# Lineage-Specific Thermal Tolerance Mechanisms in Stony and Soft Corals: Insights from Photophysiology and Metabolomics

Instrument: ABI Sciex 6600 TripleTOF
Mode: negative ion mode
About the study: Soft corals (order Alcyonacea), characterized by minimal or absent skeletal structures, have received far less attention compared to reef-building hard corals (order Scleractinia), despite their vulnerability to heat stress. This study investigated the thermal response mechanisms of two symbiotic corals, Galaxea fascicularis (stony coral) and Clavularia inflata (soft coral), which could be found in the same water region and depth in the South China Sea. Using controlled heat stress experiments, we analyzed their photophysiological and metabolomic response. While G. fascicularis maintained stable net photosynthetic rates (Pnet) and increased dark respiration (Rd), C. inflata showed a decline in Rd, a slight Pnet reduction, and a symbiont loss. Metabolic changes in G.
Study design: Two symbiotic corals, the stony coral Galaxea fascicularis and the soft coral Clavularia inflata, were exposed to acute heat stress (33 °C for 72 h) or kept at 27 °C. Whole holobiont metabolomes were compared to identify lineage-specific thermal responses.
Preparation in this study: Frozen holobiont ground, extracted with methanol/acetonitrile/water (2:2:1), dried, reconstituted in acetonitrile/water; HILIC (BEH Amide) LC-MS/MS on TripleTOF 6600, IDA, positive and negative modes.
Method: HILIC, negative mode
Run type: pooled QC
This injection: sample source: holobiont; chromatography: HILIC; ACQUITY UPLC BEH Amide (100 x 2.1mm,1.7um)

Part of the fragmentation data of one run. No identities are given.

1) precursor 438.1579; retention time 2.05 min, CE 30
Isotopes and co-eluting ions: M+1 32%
(265.148,1000) (126.052,136) (166.014,130) (188.051,111) (169.005,79) (156.068,51) (232.038,31)

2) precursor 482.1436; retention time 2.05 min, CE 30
(254.220,1000) (277.109,895) (196.050,585) (233.115,456) (245.037,421) (174.057,315) (234.086,274) (61.988,235) (246.044,187) (309.121,105) (245.054,94)

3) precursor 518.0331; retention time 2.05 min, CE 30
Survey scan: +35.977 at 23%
(345.028,1000) (345.012,656) (172.008,618) (436.279,562) (157.985,338) (265.075,329) (157.992,275) (241.161,261) (206.008,241) (198.042,142) (158.002,127) (148.001,82) (112.039,36)

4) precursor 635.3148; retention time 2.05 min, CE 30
(608.354,1000) (462.301,419) (558.309,74) (283.259,65) (351.096,52) (437.287,35) (608.406,18) (576.329,18)

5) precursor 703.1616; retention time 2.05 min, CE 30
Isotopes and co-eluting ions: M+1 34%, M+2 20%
(531.171,1000) (607.174,962) (629.430,871) (559.322,821) (337.102,797) (148.010,792) (410.313,791) (530.249,400) (629.456,218) (349.112,162) (337.094,159) (337.111,159)

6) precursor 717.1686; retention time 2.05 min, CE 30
(351.123,1000) (512.127,322) (654.300,273) (577.245,214) (94.982,139) (690.311,94)

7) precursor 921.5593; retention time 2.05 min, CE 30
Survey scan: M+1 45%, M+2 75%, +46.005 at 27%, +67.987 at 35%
(921.567,1000) (748.521,160) (903.540,128) (894.627,28) (752.545,13) (746.137,13)

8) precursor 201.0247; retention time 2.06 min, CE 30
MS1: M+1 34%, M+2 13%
(59.014,1000) (96.962,72) (114.055,67) (86.064,39) (72.995,18) (113.047,11)

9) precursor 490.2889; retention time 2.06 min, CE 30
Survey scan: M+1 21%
(419.254,1000) (152.996,906) (401.249,856) (401.259,734) (172.002,721) (309.128,537) (279.055,408) (140.011,289) (78.959,217) (61.991,168) (224.036,137)

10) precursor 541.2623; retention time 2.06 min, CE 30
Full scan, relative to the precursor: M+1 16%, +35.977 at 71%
(305.173,1000) (253.095,508) (541.261,262) (142.997,168) (305.185,164) (253.080,149) (172.007,111) (243.183,88) (179.054,75) (335.062,69) (352.228,35)

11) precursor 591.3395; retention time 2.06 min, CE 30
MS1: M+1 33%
(564.332,1000) (591.342,539) (532.304,79) (514.293,77) (393.241,54)

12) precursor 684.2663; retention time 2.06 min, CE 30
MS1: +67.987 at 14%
(577.236,1000) (564.336,308) (591.351,237) (558.257,112) (513.251,69) (393.243,64) (481.432,62) (577.353,42) (61.989,32) (621.257,32) (532.280,20) (59.014,20) (514.323,20)

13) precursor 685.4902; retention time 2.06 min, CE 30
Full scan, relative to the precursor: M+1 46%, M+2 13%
(685.494,1000) (578.242,95) (578.269,12) (482.454,7) (61.988,6)

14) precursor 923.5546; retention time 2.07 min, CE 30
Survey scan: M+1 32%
(750.547,1000) (303.228,60) (744.482,50) (877.550,31) (476.277,17) (155.082,16) (753.551,14)

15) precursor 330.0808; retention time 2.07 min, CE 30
(169.052,1000) (95.020,857) (225.074,824) (61.987,822) (194.044,765) (177.004,731) (167.032,710) (240.855,682) (196.033,615) (97.998,544) (138.055,517) (244.753,516) (242.894,514) (243.074,514) (239.992,511) (222.055,491) (241.071,427) (241.786,342) (222.040,327) (87.009,307) (166.049,283) (158.024,276)

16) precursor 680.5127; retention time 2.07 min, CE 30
(680.510,1000) (653.498,758) (653.315,169) (464.293,127) (653.534,94) (653.572,75) (653.456,66) (464.317,48) (153.067,46) (378.263,43) (136.020,34) (378.239,29)

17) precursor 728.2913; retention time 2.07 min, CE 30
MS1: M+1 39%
(555.284,1000) (680.540,13) (653.495,12)

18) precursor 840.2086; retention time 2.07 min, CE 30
(667.197,1000) (607.180,452) (766.568,427) (778.503,121) (780.610,108) (780.581,81) (303.241,76) (766.522,73) (813.532,69) (790.532,68) (531.163,56) (531.173,44) (780.561,40) (778.553,40) (157.995,30) (822.604,28) (766.489,20) (780.203,13) (780.528,13) (667.237,12)

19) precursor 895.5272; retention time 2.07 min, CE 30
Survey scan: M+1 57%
(722.511,1000) (821.582,25) (436.282,24) (303.229,18) (722.615,16) (720.483,12)

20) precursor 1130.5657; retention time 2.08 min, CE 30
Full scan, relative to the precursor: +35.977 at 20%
(957.537,1000) (957.575,684) (655.345,131) (174.021,90) (172.001,33)

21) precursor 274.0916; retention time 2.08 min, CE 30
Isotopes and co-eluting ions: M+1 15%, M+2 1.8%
(152.036,1000) (138.056,834) (109.026,463) (95.014,292) (150.053,191) (138.023,154) (123.044,146) (94.029,133) (92.014,132) (110.024,131) (61.989,128) (122.025,104) (66.008,76) (124.040,70) (211.059,64) (120.010,62) (127.041,56) (121.027,55) (167.032,48) (65.004,40) (40.020,40) (41.999,36)

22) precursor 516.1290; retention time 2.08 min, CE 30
(148.006,1000) (516.135,224) (141.017,156) (198.038,139) (426.281,68) (166.009,42)

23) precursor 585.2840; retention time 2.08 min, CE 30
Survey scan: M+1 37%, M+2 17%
(253.089,1000) (271.166,690) (289.177,583) (509.189,430) (252.037,242) (161.047,242) (212.058,166)

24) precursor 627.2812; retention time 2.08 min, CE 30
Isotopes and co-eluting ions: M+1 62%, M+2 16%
(627.280,1000) (533.170,44) (594.374,18) (327.229,7)

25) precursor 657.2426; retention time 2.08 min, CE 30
(577.247,1000) (513.239,15) (621.282,13) (655.377,11)

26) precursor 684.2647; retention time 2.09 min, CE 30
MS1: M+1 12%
(577.240,1000) (657.505,140) (684.259,90) (657.357,56) (558.273,44) (667.225,24) (621.298,23) (513.239,21) (61.988,21) (265.140,20)

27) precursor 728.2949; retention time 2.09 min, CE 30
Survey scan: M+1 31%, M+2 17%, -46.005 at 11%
(555.286,1000)

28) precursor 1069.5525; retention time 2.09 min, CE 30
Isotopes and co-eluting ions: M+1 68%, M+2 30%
(1069.560,1000)

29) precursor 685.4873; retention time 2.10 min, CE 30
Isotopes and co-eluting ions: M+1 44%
(685.494,1000) (578.247,157) (577.236,23) (658.377,12) (482.422,6)

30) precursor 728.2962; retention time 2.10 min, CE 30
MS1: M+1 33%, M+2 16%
(555.284,1000) (685.509,10)

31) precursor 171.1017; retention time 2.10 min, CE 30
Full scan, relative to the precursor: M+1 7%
(143.067,1000)

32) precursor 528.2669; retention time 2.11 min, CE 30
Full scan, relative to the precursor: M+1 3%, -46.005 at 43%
(331.259,1000) (484.233,741) (331.273,677) (303.231,586) (253.088,451) (292.203,273) (484.218,234) (469.202,230) (465.322,229) (332.257,194) (292.196,121) (274.196,117) (210.039,103) (152.997,88) (126.051,80)

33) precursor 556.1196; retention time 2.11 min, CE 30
(112.039,1000) (225.004,737)

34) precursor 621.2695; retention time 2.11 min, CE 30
(577.244,1000) (594.374,321) (328.237,141) (547.343,106) (513.240,64) (544.330,42) (327.234,40) (562.223,36) (556.303,28) (577.322,26) (562.352,26) (423.289,24) (284.249,22) (390.186,18) (486.209,14) (594.417,11) (575.408,11) (443.172,11) (506.323,10)

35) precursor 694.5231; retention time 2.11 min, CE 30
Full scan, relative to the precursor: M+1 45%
(667.513,1000) (694.532,977) (667.534,278) (620.380,45) (577.254,43) (136.013,35) (667.483,31) (667.555,31) (436.289,25) (172.007,23) (620.462,15)

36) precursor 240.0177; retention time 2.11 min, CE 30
(136.989,1000) (61.987,972) (113.028,808) (40.021,661) (240.020,588) (71.017,480) (148.045,462) (79.958,424) (124.042,423) (69.032,355) (87.009,354) (80.965,342) (139.035,336) (121.034,313) (45.993,193) (59.016,146) (180.002,127) (120.999,104) (111.040,100) (41.998,62)

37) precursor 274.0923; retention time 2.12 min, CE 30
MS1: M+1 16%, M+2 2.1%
(138.055,1000) (152.033,672) (109.030,235) (113.024,160) (187.999,142) (66.036,136) (138.017,136) (95.015,135) (41.999,119) (125.023,116) (110.027,115) (92.014,100) (150.053,99) (109.015,96) (139.038,89) (124.017,64) (120.005,63) (94.029,62) (124.040,58) (61.988,55) (137.007,54) (79.960,52)

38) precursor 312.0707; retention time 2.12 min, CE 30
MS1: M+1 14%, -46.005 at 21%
(122.975,1000) (61.988,710) (41.999,658) (196.044,631) (112.041,477) (166.007,290)

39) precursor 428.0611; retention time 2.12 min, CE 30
(237.033,1000) (61.990,438) (255.042,148) (255.242,148) (315.055,82) (137.996,82) (57.976,71) (142.053,55)

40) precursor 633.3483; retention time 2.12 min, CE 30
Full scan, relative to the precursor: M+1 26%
(606.330,1000) (633.345,968) (606.382,342) (429.373,177) (61.990,34)

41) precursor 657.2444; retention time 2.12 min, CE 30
(577.244,1000) (621.265,21) (486.226,15) (577.297,13) (513.233,13) (140.014,12)

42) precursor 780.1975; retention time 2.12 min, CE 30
(607.193,1000) (531.162,401) (730.576,235) (609.202,215) (494.357,129) (157.997,109) (331.266,106)

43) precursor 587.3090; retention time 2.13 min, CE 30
(253.092,1000) (273.189,294) (291.198,285) (255.230,259) (331.261,216) (229.198,122) (321.228,97) (305.187,94) (462.287,93) (462.312,93) (161.044,89) (560.324,77) (291.180,74) (215.070,63) (283.249,54) (89.025,41) (305.069,38) (73.030,37) (111.044,34) (219.054,32) (542.320,25) (59.010,25)

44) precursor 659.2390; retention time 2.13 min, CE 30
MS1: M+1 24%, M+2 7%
(577.244,1000) (579.249,277) (659.238,35) (513.255,23) (621.276,21) (577.304,18)

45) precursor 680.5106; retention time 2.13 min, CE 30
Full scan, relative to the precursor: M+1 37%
(653.505,1000) (680.516,512)

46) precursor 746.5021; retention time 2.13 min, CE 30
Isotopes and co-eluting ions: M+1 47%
(746.509,1000) (653.513,109) (301.214,79) (327.224,39) (633.182,20) (325.195,20) (303.221,18) (653.474,16) (462.300,13) (122.976,11) (680.514,11) (680.534,11) (257.233,10) (327.237,7)

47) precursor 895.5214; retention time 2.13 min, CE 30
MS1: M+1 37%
(722.517,1000) (821.609,64) (895.534,39) (720.505,20) (303.229,18) (746.545,18) (720.194,15) (722.642,12) (849.477,11) (821.583,11)

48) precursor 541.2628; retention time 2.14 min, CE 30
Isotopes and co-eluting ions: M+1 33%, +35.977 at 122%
(305.177,1000) (253.095,301) (541.269,109) (287.159,67) (225.171,52) (161.051,44) (119.037,43) (269.154,40) (243.179,38) (61.988,37) (287.169,33) (89.027,32) (143.037,29) (148.010,27) (161.128,25) (286.060,25) (142.992,23) (75.009,23) (368.088,19) (101.025,15) (135.121,11) (123.041,11)

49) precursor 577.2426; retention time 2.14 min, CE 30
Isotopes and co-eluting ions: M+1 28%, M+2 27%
(577.249,1000) (462.295,406) (550.314,383) (513.243,181) (339.084,142) (299.039,91) (486.217,66) (562.225,41) (550.288,40) (490.297,29) (514.295,24) (513.281,24) (499.224,24) (393.235,21) (487.247,19) (298.161,19) (390.176,17) (284.267,15) (503.385,14) (492.301,14) (243.169,13) (225.007,13)

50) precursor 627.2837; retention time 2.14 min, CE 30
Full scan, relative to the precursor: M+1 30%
(627.285,1000) (551.180,12) (553.320,11) (533.188,10) (225.002,9)

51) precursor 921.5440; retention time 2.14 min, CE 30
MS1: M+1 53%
(748.529,1000) (903.553,187) (847.591,92) (894.604,40) (861.561,39) (861.545,31) (861.285,31) (301.214,23) (627.276,20) (894.648,16)

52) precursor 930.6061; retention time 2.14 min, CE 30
(856.577,1000) (930.606,283) (327.233,152) (811.520,41) (397.134,36) (673.340,31) (283.234,16) (871.570,16) (546.334,15) (546.355,13) (379.123,10) (59.015,10)

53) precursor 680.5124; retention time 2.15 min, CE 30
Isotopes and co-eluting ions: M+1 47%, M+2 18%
(653.502,1000) (680.514,711)

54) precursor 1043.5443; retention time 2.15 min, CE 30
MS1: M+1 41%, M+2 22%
(1043.546,1000) (983.587,16) (1040.223,12) (707.373,7) (327.238,7) (655.335,6) (763.549,5)

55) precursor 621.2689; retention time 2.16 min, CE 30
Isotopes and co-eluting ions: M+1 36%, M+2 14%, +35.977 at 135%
(577.246,1000) (594.377,181) (547.346,83) (513.245,64) (328.236,35) (486.238,28) (327.229,23) (544.338,15) (562.231,13) (423.293,13) (284.245,13) (562.354,12) (390.177,12)

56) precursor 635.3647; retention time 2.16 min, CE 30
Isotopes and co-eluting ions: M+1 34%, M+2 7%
(608.360,1000) (635.365,809) (558.319,58) (594.384,40) (576.324,35) (283.266,20) (577.248,15) (621.382,13) (152.993,12)

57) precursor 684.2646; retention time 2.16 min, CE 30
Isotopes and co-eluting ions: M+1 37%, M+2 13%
(577.247,1000) (61.988,36) (621.269,30) (684.269,29) (558.272,20)

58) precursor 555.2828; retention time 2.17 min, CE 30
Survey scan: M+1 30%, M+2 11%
(555.286,1000) (225.009,8)

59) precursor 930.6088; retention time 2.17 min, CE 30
(856.574,1000) (327.232,219) (930.619,86) (811.518,77) (546.338,27) (283.238,25) (790.564,22) (674.320,16) (856.657,13) (397.137,12) (528.326,10)

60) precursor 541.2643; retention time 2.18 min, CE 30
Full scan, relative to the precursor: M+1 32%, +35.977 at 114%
(305.178,1000) (253.094,661) (287.158,124) (243.177,82) (161.043,70) (161.134,51) (541.272,45) (75.010,38) (89.023,29) (179.059,26) (327.236,25) (143.027,23) (143.994,20) (187.064,19) (59.015,17) (142.991,16) (205.158,16) (121.102,15) (113.027,15) (293.085,14) (101.028,14) (43.018,14)
